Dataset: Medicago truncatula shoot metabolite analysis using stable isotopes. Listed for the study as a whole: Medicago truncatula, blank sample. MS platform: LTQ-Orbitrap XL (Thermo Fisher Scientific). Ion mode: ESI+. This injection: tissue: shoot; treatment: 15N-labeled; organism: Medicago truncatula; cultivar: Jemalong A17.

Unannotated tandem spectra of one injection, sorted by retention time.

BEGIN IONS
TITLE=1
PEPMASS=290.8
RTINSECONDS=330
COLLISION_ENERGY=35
123.0 32
206.9 999
END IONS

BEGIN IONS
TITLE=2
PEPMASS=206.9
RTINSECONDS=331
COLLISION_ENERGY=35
122.9 999
END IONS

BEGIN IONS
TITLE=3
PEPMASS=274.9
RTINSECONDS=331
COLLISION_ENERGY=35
123.0 340
191.0 999
206.8 577
END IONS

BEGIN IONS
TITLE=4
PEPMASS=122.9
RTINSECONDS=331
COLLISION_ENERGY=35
63.0 369
78.8 298
81.2 999
81.9 286
99.1 521
122.9 188
END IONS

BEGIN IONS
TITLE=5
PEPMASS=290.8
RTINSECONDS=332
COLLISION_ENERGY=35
122.9 31
206.9 999
END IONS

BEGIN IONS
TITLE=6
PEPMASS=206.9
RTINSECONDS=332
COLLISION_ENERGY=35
122.9 999
END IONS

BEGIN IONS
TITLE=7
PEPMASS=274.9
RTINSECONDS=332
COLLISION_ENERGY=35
123.0 364
190.9 999
206.9 560
END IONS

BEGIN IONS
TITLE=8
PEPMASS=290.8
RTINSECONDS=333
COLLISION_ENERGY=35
122.9 37
206.9 999
END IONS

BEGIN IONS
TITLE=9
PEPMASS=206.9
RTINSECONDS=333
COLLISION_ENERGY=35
122.9 999
END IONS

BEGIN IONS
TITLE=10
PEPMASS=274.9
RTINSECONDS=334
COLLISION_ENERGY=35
122.9 340
190.9 999
206.9 519
END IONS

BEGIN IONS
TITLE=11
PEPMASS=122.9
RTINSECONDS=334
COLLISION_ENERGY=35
82.0 999
END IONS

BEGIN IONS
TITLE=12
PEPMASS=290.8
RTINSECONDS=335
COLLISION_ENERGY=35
122.9 35
206.9 999
END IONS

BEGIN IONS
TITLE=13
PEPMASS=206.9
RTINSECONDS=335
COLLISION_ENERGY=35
122.9 999
END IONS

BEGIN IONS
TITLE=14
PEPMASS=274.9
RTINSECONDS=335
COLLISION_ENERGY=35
122.9 335
191.0 999
206.9 583
END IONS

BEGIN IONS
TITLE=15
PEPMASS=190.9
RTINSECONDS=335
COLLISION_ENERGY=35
122.9 999
END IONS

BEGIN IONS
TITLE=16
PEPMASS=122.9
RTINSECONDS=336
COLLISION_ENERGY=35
56.9 671
102.1 999
END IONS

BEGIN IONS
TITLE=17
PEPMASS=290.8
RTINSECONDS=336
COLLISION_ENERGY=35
122.9 35
206.9 999
END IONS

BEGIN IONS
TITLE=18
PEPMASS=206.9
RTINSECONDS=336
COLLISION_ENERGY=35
122.9 999
END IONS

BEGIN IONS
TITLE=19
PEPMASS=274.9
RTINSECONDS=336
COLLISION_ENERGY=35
122.9 345
190.9 999
206.9 552
END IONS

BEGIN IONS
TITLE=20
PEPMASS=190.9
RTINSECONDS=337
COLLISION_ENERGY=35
122.8 999
END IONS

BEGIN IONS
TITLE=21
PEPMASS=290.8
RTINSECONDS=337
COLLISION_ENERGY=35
122.9 25
206.9 999
END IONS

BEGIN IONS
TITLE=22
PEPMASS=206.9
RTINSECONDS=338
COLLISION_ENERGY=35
122.9 999
END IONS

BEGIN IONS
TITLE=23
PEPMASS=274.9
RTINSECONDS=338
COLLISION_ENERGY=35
123.0 347
190.9 999
206.9 589
END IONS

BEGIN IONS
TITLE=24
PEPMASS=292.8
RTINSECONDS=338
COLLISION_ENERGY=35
122.9 25
125.0 22
206.9 319
208.8 999
END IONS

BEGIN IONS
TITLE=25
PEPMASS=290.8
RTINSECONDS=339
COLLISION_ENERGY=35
123.0 33
206.9 999
END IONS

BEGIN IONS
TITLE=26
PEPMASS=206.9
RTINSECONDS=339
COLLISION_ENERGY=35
122.9 999
END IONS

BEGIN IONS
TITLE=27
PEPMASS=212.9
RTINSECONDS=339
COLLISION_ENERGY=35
195.1 186
196.1 999
213.0 29
END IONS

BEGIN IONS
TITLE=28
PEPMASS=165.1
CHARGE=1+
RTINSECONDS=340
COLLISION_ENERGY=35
103.0 999
END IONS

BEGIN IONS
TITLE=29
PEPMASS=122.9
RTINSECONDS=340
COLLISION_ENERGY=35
81.1 408
94.9 999
114.0 198
122.9 198
END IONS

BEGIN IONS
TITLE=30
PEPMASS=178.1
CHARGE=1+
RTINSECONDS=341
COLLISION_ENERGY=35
62.0 261
63.0 92
71.1 50
114.1 32
116.1 125
117.0 306
132.1 192
133.1 64
160.1 999
161.2 184
END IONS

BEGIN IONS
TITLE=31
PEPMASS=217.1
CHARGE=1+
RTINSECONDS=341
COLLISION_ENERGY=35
199.1 999
END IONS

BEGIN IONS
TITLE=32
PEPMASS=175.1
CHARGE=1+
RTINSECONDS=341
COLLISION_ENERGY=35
60.0 423
70.0 90
72.0 21
112.0 63
114.1 38
116.0 620
130.1 409
140.2 24
157.2 681
158.1 999
END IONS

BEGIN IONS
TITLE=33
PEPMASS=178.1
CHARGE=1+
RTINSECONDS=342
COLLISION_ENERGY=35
61.9 263
62.9 97
71.0 45
114.0 41
116.1 151
117.1 306
132.2 192
133.2 49
160.1 999
161.1 193
END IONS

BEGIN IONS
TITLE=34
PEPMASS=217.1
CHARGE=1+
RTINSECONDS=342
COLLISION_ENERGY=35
199.1 999
END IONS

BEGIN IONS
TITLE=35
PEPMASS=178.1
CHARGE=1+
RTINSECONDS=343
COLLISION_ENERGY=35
61.9 263
63.0 82
71.0 52
114.0 34
116.0 130
117.0 282
132.1 184
133.1 56
160.1 999
161.2 167
END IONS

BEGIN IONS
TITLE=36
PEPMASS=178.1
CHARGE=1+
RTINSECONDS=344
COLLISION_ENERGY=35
61.9 267
62.9 81
71.0 47
114.0 37
116.1 133
117.0 310
132.1 168
133.1 61
160.1 999
161.1 159
END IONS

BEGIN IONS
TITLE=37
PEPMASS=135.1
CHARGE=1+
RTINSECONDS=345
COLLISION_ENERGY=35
88.9 999
117.0 91
END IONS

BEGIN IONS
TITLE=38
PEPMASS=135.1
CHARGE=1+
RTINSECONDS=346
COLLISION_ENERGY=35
89.0 999
117.0 75
END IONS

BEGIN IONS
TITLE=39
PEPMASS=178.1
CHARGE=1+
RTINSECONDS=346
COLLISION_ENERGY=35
62.0 243
63.0 82
71.0 48
114.1 27
116.0 113
117.0 314
132.1 180
133.1 65
160.1 999
161.1 175
END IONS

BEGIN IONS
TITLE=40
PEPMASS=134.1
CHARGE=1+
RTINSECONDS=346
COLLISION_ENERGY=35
88.0 999
116.0 55
117.0 29
END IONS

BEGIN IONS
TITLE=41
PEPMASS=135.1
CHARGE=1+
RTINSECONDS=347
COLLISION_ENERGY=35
88.0 263
89.0 999
90.0 25
117.0 87
END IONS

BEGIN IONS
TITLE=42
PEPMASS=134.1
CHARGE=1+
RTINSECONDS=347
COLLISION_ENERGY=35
88.1 999
116.0 55
117.0 31
END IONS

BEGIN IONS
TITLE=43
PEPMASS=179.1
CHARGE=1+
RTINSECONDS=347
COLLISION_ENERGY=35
63.0 302
71.0 45
115.1 49
117.0 359
133.1 226
143.1 22
161.1 999
END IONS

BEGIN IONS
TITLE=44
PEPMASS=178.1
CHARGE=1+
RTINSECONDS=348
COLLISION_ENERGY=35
61.9 257
62.9 86
71.1 42
114.1 34
116.0 125
117.0 289
132.1 180
133.1 67
160.1 999
161.2 172
END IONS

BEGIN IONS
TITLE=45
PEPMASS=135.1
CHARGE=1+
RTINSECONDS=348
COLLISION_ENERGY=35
88.0 280
89.0 999
90.0 26
116.9 95
END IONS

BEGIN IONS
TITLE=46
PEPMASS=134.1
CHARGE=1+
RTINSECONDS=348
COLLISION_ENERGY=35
87.9 999
116.0 46
117.0 25
END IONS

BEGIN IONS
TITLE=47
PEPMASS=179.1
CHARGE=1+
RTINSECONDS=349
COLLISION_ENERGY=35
63.0 310
71.0 61
115.0 45
117.0 369
133.1 213
161.1 999
END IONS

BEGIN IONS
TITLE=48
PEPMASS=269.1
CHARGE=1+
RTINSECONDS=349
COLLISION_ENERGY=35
135.1 999
END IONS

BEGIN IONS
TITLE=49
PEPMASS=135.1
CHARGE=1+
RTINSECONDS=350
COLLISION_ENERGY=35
87.9 198
88.9 999
90.0 21
117.0 66
END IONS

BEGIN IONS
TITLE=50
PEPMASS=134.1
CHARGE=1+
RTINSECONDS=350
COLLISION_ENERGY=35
88.0 999
115.9 56
117.0 22
END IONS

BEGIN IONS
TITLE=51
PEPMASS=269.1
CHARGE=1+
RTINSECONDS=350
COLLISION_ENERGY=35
135.2 999
END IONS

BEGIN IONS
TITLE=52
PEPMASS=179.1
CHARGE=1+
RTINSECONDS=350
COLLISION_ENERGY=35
63.0 287
71.0 52
115.0 38
117.0 329
133.0 229
143.1 22
161.1 999
END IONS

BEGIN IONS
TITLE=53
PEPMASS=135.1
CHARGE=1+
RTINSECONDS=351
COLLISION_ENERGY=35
88.0 271
89.0 999
90.1 27
116.0 21
117.0 97
END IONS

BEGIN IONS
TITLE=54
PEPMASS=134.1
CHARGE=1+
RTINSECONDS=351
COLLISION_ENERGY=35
87.9 999
115.9 56
117.0 25
END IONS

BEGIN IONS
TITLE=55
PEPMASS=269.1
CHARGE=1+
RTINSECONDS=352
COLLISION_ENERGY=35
135.0 999
END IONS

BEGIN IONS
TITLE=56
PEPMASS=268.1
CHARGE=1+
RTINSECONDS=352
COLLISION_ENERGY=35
134.1 999
135.1 430
193.7 564
226.1 501
239.3 715
240.3 580
250.3 541
251.3 557
253.3 688
268.4 861
END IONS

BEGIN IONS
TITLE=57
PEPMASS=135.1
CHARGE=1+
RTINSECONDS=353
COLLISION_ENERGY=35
88.0 289
89.0 999
90.0 27
115.9 22
117.0 107
END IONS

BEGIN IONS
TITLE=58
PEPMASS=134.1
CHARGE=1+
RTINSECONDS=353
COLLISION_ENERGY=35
88.0 999
115.9 62
117.0 26
END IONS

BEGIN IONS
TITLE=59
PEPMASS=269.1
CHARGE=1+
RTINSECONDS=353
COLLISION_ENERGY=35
135.1 999
END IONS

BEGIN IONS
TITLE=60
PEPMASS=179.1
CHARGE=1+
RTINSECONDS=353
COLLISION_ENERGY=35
63.0 302
70.9 50
115.1 44
117.1 352
133.1 230
143.0 21
161.1 999
END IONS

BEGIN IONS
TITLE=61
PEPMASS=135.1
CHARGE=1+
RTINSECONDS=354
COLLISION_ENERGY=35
88.0 289
89.0 999
90.0 32
115.9 22
116.9 118
END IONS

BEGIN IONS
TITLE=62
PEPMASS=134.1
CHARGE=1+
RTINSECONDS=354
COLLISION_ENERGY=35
87.9 999
115.9 72
116.9 32
END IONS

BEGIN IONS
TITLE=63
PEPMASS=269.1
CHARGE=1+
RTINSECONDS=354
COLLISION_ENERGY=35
135.1 999
END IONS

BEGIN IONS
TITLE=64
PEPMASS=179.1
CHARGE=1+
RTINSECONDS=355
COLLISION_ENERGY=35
62.9 303
71.1 61
115.1 52
117.0 382
133.0 209
143.0 23
161.1 999
END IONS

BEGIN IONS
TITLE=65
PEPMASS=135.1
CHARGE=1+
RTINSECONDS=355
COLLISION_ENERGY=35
88.0 299
89.0 999
90.0 28
116.9 117
END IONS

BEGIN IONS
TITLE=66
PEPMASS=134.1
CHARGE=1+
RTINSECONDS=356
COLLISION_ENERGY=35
88.0 999
115.9 78
117.1 31
END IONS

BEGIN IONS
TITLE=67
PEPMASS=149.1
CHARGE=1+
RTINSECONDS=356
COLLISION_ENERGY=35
131.0 999
END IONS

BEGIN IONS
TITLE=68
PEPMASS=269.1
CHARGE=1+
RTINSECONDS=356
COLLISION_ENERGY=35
135.1 999
251.2 23
END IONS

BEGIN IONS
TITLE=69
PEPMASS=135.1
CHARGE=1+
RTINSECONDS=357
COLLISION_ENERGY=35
88.0 333
88.9 999
89.9 28
116.1 26
117.0 121
END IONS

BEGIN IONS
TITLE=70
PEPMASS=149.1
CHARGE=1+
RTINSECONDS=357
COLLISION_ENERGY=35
131.0 999
END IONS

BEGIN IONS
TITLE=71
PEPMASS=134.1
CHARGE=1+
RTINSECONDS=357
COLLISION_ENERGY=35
88.0 999
115.9 61
117.1 24
END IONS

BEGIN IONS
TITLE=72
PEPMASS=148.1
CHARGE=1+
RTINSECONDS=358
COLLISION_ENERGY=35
102.1 44
130.0 953
131.0 999
END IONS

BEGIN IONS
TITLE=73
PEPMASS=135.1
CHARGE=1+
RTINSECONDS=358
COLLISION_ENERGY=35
88.0 262
89.0 999
90.0 35
117.0 112
END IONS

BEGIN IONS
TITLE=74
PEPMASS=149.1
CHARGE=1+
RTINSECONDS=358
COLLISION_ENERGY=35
131.0 999
END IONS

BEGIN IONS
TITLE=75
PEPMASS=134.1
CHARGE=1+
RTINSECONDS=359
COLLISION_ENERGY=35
87.9 999
116.0 67
117.0 25
END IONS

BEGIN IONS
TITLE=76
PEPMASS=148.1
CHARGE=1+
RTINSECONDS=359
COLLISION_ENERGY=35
102.1 40
130.1 999
131.0 924
END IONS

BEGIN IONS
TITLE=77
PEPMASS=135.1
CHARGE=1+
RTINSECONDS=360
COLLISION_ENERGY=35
87.9 274
89.0 999
90.1 26
116.2 29
117.0 101
END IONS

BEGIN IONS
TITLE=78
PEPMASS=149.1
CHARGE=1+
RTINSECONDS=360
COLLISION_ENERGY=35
103.0 23
131.0 999
END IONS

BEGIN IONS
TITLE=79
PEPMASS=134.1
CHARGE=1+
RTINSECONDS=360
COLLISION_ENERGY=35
88.0 999
115.9 57
117.0 22
END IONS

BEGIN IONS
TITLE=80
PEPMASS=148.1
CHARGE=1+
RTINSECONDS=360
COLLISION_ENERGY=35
102.0 43
130.0 999
131.1 968
END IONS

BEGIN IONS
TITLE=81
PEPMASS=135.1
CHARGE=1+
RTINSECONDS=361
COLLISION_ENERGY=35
88.0 237
88.9 999
89.9 38
117.0 111
END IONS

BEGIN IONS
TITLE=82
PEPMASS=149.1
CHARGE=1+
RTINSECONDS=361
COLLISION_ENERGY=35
103.1 20
131.0 999
END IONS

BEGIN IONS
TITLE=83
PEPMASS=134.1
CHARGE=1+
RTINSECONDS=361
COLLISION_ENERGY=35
87.9 999
115.9 67
117.0 28
END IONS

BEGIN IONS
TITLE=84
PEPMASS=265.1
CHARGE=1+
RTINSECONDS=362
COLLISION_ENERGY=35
122.1 999
144.0 560
156.1 37
END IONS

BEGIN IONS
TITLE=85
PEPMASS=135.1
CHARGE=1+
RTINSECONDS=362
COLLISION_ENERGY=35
88.0 292
88.9 999
90.0 33
117.0 120
END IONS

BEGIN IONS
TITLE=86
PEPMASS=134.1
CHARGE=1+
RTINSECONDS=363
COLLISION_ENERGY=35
88.0 999
115.9 71
117.0 25
END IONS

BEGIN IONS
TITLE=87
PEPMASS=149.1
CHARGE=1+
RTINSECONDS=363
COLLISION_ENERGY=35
103.1 41
131.0 999
END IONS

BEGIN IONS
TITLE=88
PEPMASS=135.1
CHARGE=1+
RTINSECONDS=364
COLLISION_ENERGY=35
87.9 285
89.0 999
90.1 31
116.0 24
117.1 106
END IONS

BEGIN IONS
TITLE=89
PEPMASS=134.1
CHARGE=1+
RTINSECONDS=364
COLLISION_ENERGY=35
87.9 999
115.9 67
117.1 31
END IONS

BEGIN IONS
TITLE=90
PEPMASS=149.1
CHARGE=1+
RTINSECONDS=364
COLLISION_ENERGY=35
103.0 77
131.1 999
END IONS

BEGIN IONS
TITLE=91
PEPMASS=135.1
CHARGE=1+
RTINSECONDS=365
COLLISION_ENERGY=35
89.0 999
116.9 133
END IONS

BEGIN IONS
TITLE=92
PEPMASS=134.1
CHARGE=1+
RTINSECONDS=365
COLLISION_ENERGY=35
87.9 999
116.0 87
117.1 24
END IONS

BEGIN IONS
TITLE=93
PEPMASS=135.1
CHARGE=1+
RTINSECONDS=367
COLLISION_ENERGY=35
89.0 999
116.9 144
END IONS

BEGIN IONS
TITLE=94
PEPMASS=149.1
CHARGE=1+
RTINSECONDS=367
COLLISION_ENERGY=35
103.0 189
131.0 999
END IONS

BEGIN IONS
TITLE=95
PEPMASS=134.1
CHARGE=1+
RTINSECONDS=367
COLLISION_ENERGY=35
87.9 999
116.0 143
117.1 36
END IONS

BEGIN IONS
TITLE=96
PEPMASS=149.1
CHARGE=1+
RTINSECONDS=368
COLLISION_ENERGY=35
85.0 25
103.0 202
131.0 999
END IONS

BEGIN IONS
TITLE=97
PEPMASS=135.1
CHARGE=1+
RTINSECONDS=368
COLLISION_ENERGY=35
71.0 39
89.0 999
117.0 248
END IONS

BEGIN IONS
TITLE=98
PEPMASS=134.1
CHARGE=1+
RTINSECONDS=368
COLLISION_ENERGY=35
70.0 26
87.9 999
116.0 213
117.0 21
END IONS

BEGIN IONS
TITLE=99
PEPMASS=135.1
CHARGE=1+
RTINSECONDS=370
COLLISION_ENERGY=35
71.0 52
89.0 999
117.0 280
END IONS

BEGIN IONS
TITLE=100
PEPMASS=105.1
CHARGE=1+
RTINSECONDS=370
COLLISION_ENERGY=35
61.0 448
87.0 999
END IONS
